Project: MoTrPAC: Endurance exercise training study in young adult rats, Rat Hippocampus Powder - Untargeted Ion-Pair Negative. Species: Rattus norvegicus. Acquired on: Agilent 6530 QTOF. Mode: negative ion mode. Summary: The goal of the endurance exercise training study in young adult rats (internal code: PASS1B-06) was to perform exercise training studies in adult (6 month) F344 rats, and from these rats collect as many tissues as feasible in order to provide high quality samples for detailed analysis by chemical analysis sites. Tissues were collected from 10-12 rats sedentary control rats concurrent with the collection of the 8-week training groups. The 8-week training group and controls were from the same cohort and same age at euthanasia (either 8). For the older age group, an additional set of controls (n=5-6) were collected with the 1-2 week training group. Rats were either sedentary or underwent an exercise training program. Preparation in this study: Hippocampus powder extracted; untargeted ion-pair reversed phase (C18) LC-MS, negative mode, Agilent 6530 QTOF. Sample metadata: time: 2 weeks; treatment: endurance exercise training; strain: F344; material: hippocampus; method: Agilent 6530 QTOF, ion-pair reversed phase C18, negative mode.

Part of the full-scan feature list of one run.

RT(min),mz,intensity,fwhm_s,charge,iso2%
14.71,580.341,1.1e3,4,-,-
14.71,1064.028,1.0e3,10,-,-
14.71,813.245,1.0e3,9,-,-
14.72,494.333,3.2e3,11,1,-
14.72,397.228,2.4e3,6,-,-
14.72,728.594,1.2e3,29,-,-
14.72,1137.035,1.1e3,9,-,-
14.72,1124.403,1.1e3,8,-,-
14.72,933.467,1.1e3,8,-,-
14.72,1012.020,1.1e3,9,-,-
14.72,634.318,1.0e3,5,-,-
14.72,1130.048,9.2e2,5,-,-
14.74,1044.177,4.0e3,6,1,-
14.74,783.295,3.6e3,6,1,-
14.74,786.269,3.0e3,9,1,-
14.74,914.070,2.8e3,5,1,-
14.74,616.252,1.9e3,6,-,-
14.74,823.615,1.6e3,11,-,-
14.74,482.259,1.4e3,9,-,-
14.74,865.298,1.4e3,8,-,-
14.74,552.330,1.4e3,8,-,-
14.74,485.280,1.3e3,11,-,-
14.74,529.296,1.2e3,5,-,-
14.74,1090.021,1.1e3,7,-,-
14.74,231.943,1.0e3,10,-,-
14.76,496.310,4.3e3,9,-,-
14.76,760.207,3.8e3,5,1,-
14.76,845.183,3.1e3,5,-,-
14.76,1188.564,2.9e3,5,1,-
14.76,533.287,2.8e3,4,-,-
14.76,1129.153,2.6e3,7,1,-
14.76,930.159,2.2e3,8,1,-
14.76,996.740,1.5e3,12,-,-
14.76,911.763,1.5e3,11,-,-
14.76,672.256,1.4e3,8,-,-
14.76,1185.086,1.4e3,8,-,-
14.76,871.247,1.3e3,8,-,-
14.76,1098.023,1.3e3,6,-,-
14.76,810.209,1.2e3,7,-,-
14.76,495.299,1.2e3,36,-,-
14.76,472.004,9.8e2,11,3,-
14.77,590.251,4.0e3,6,1,-
14.77,640.252,3.9e3,8,-,-
14.77,522.303,3.7e3,4,-,-
14.77,253.217,3.0e3,4,-,-
14.77,507.273,2.6e3,5,-,-
14.77,557.279,1.9e3,5,-,-
14.77,554.302,1.8e3,7,-,-
14.77,725.233,1.7e3,7,-,-
14.77,1100.110,1.4e3,8,-,-
14.77,980.157,1.3e3,7,-,-
14.77,390.314,1.3e3,4,-,-
14.77,787.613,1.2e3,11,-,-
14.77,132.924,1.2e3,11,-,-
14.77,1052.438,1.2e3,4,-,-
14.77,668.628,1.2e3,11,-,-
14.77,868.565,1.0e3,9,1,-
14.77,1079.601,9.6e2,4,-,-
14.79,894.456,1.9e3,6,-,-
14.82,410.207,3.3e3,6,-,-
14.82,470.227,2.4e3,11,-,-
14.82,554.260,2.0e3,11,-,-
14.82,561.316,1.3e3,6,-,-
14.82,632.233,1.3e3,11,-,-
14.82,977.424,1.3e3,13,-,-
14.82,1156.434,1.2e3,8,-,-
14.82,773.205,1.1e3,8,-,-
14.82,728.540,1.0e3,11,-,-
14.82,984.527,9.5e2,6,-,-
14.84,389.280,3.7e3,11,1,-
14.84,658.368,3.4e3,6,-,-
14.84,552.290,3.1e3,10,1,-
14.84,557.341,2.3e3,7,1,-
14.84,667.574,2.0e3,11,1,-
14.84,1025.486,1.7e3,11,1,-
14.84,721.360,1.6e3,6,-,-
14.84,1047.467,1.6e3,6,-,-
14.84,475.297,1.5e3,6,-,-
14.84,933.364,1.3e3,10,-,-
14.84,1127.301,1.3e3,9,-,-
14.84,958.365,1.3e3,10,-,-
14.84,1193.936,1.0e3,10,-,-
14.84,1132.434,1.0e3,10,-,-
14.84,637.310,1.0e3,8,-,-
14.84,584.304,1.0e3,11,-,-
14.84,732.566,9.7e2,11,-,-
14.86,670.183,4.3e3,11,-,-
14.86,507.236,4.2e3,6,-,-
14.86,826.409,3.6e3,8,-,-
14.86,928.020,3.6e3,5,-,-
14.86,810.540,2.7e3,11,-,-
14.86,848.389,2.4e3,9,1,-
14.86,691.207,2.1e3,11,1,-
14.86,664.237,1.6e3,10,-,-
14.86,667.209,1.5e3,11,-,-
14.86,497.279,1.4e3,11,-,-
14.86,1013.194,1.4e3,8,-,-
14.86,818.435,1.3e3,7,-,-
14.86,1123.362,1.3e3,8,-,-
14.86,1018.329,1.0e3,9,-,-
